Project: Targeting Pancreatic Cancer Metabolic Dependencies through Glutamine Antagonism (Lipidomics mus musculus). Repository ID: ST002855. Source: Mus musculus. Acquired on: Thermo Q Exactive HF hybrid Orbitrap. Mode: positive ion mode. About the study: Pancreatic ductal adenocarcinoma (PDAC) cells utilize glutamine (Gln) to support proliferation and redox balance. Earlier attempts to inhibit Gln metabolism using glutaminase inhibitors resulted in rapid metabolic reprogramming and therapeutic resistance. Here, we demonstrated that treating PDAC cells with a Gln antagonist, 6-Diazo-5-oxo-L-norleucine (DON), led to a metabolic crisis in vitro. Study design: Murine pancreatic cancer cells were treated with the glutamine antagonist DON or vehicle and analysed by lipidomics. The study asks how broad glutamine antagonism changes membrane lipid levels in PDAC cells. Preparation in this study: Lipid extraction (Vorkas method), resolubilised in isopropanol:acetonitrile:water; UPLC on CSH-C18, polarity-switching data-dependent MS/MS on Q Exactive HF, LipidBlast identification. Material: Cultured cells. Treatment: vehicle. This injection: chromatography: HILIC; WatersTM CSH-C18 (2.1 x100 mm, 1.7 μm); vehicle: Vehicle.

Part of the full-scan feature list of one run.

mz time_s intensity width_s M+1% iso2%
580.770 1168 1.0e5 10 20 43
462.871 1168 9.5e4 12 - -
378.850 1168 8.8e4 10 - -
436.819 1168 7.9e4 12 23 -
504.775 1168 6.9e4 10 52 -
464.851 1168 6.6e4 17 - -
490.759 1168 6.4e4 9 43 -
594.786 1168 6.4e4 10 21 53
377.843 1168 6.2e4 13 - -
392.994 1168 6.1e4 16 21 -
537.752 1168 5.9e4 9 - -
381.801 1168 5.1e4 10 - -
406.881 1168 5.1e4 12 - -
446.863 1168 4.3e4 13 - -
523.736 1168 4.1e4 10 - -
523.773 1168 4.0e4 10 - -
422.804 1168 3.9e4 10 46 -
518.790 1168 3.8e4 10 49 -
610.818 1168 3.7e4 13 - -
582.786 1168 3.5e4 10 - -
464.872 1168 3.5e4 13 - -
476.743 1168 3.4e4 9 37 -
447.859 1168 3.1e4 15 - -
577.841 1168 2.9e4 10 - -
652.701 1168 2.9e4 9 - -
422.825 1168 2.8e4 10 - -
539.789 1168 2.8e4 10 - -
480.903 1168 2.8e4 9 - -
506.970 1168 2.7e4 10 - -
359.842 1168 2.7e4 13 - -
596.766 1168 2.7e4 10 - -
624.833 1168 2.6e4 10 - -
564.759 1168 2.5e4 10 - -
535.794 1168 2.3e4 10 - -
533.781 1168 2.3e4 9 - -
582.750 1168 2.3e4 10 - -
452.850 1168 2.2e4 10 - -
666.717 1168 2.2e4 10 - -
436.856 1168 2.1e4 13 - -
375.849 1168 2.1e4 16 - -
390.825 1168 2.1e4 13 - -
609.682 1168 2.1e4 7 - -
530.859 1168 2.0e4 12 - -
610.690 1168 2.0e4 7 - -
578.827 1168 2.0e4 7 - -
638.721 1168 1.9e4 8 - -
502.827 1168 1.9e4 12 - -
438.835 1168 1.9e4 10 - -
376.855 1168 1.9e4 8 - -
623.698 1168 1.9e4 10 - -
522.766 1168 1.8e4 9 - -
610.781 1168 1.8e4 10 - -
508.750 1168 1.8e4 10 - -
568.735 1168 1.7e4 9 - -
584.750 1168 1.7e4 9 - -
624.705 1168 1.7e4 8 - -
379.014 1168 1.7e4 17 - -
680.732 1168 1.6e4 7 - -
610.803 1168 1.6e4 12 - -
478.887 1168 1.6e4 10 - -
363.827 1168 1.6e4 12 - -
495.869 1168 1.6e4 12 - -
459.809 1168 1.5e4 10 - -
608.839 1168 1.5e4 13 - -
654.701 1168 1.4e4 9 - -
654.717 1168 1.4e4 10 - -
682.747 1168 1.4e4 8 - -
368.830 1168 1.4e4 13 - -
666.752 1168 1.4e4 10 - -
608.823 1168 1.4e4 10 - -
683.683 1168 1.4e4 8 - -
475.866 1168 1.4e4 12 - -
652.736 1168 1.4e4 10 - -
638.849 1168 1.4e4 7 - -
550.744 1168 1.4e4 7 - -
409.832 1169 1.3e5 12 - -
437.056 1169 1.3e5 8 17 15
395.817 1169 1.2e5 10 - -
478.739 1169 1.2e5 9 13 32
492.918 1169 1.1e5 9 15 38
506.934 1169 9.5e4 9 18 37
451.072 1169 9.1e4 8 15 14
394.830 1169 8.5e4 10 - -
565.783 1169 8.2e4 10 18 41
537.788 1169 7.7e4 10 - -
551.768 1169 7.5e4 10 - -
464.923 1169 7.5e4 8 - -
403.842 1169 7.0e4 12 - -
401.866 1169 6.9e4 13 - -
351.147 1169 6.3e4 8 13 -
389.826 1169 6.2e4 10 - -
478.903 1169 6.1e4 10 - -
363.790 1169 6.0e4 10 - -
450.907 1169 5.8e4 8 - -
579.799 1169 5.7e4 10 30 38
520.950 1169 5.5e4 8 - -
374.970 1169 5.4e4 10 - -
552.739 1169 5.3e4 9 32 39
550.833 1169 5.1e4 8 - -
420.824 1169 5.1e4 9 - -
373.999 1169 5.1e4 9 - -
534.801 1169 4.9e4 10 - -
464.887 1169 4.7e4 12 - -
550.997 1169 4.7e4 8 - -
359.983 1169 4.6e4 9 - -
432.848 1169 4.5e4 13 - -
564.848 1169 4.3e4 8 - -
476.887 1169 4.1e4 10 - -
391.986 1169 4.0e4 10 - -
410.841 1169 4.0e4 12 - -
563.825 1169 4.0e4 10 29 -
536.981 1169 3.9e4 8 - -
418.833 1169 3.7e4 13 - -
478.939 1169 3.6e4 10 - -
454.830 1169 3.6e4 10 - -
375.811 1169 3.5e4 10 - -
364.835 1169 3.4e4 12 - -
450.871 1169 3.3e4 13 - -
595.830 1169 3.3e4 7 33 -
423.040 1169 3.2e4 8 - -
553.768 1169 3.2e4 10 - -
378.978 1169 3.2e4 15 - -
392.830 1169 3.1e4 12 - -
464.723 1169 3.1e4 9 - -
391.050 1169 3.1e4 8 - -
435.296 1169 3.0e4 13 - -
350.820 1169 2.9e4 10 - -
510.766 1169 2.8e4 10 - -
424.856 1169 2.8e4 13 - -
396.825 1169 2.6e4 10 - -
436.891 1169 2.6e4 8 - -
578.864 1169 2.6e4 8 - -
581.815 1169 2.5e4 9 - -
465.087 1169 2.5e4 8 - -
496.750 1169 2.5e4 9 - -
593.815 1169 2.5e4 9 - -
565.012 1169 2.5e4 7 - -
536.817 1169 2.5e4 9 - -
350.983 1169 2.4e4 10 - -
377.970 1169 2.4e4 10 - -
440.815 1169 2.4e4 12 - -
578.775 1169 2.4e4 12 57 -
539.752 1169 2.3e4 10 - -
380.814 1169 2.3e4 9 - -
638.685 1169 2.3e4 8 - -
504.939 1169 2.3e4 9 - -
492.955 1169 2.2e4 9 - -
609.846 1169 2.2e4 9 48 -
623.861 1169 2.1e4 8 - -
549.773 1169 2.1e4 9 - -
421.025 1169 2.1e4 9 - -
363.005 1169 2.1e4 15 - -
397.817 1169 2.0e4 12 - -
490.923 1169 2.0e4 9 - -
490.903 1169 2.0e4 10 - -
509.921 1169 2.0e4 8 - -
509.721 1169 2.0e4 10 - -
448.841 1169 1.9e4 13 - -
563.788 1169 1.9e4 9 - -
592.844 1169 1.9e4 8 - -
508.913 1169 1.8e4 7 - -
495.906 1169 1.8e4 12 - -
668.732 1169 1.7e4 10 - -
466.887 1169 1.7e4 12 - -
495.778 1169 1.7e4 9 - -
440.806 1169 1.7e4 12 - -
378.006 1169 1.7e4 10 - -
509.758 1169 1.6e4 10 - -
374.934 1169 1.6e4 8 - -
476.907 1169 1.6e4 9 50 -
526.781 1169 1.5e4 9 - -
592.791 1169 1.5e4 13 - -
505.937 1169 1.5e4 9 - -
569.816 1169 1.5e4 12 - -
522.950 1169 1.5e4 9 - -
496.914 1169 1.4e4 12 - -
494.898 1169 1.4e4 11 - -
538.724 1169 1.4e4 7 - -
414.975 1169 1.4e4 8 - -
440.836 1169 1.4e4 13 - -
584.767 1169 1.4e4 12 - -
668.696 1169 1.4e4 8 - -
532.806 1169 1.4e4 9 - -
423.004 1169 1.4e4 7 - -
419.853 1171 2.1e5 12 - -
450.835 1171 9.1e4 13 11 -
579.835 1171 7.8e4 12 15 28
406.001 1171 5.5e4 9 - -
596.802 1171 5.0e4 13 - -
364.962 1171 4.8e4 15 - -
549.809 1171 4.0e4 12 29 -
380.850 1171 3.9e4 13 - -
388.950 1171 2.6e4 13 - -
433.843 1171 2.4e4 13 - -
361.939 1171 2.2e4 12 - -
364.999 1171 2.1e4 13 - -
534.966 1171 2.0e4 8 - -
362.983 1171 1.9e4 13 - -
406.839 1171 1.9e4 12 - -
388.015 1171 1.9e4 9 - -
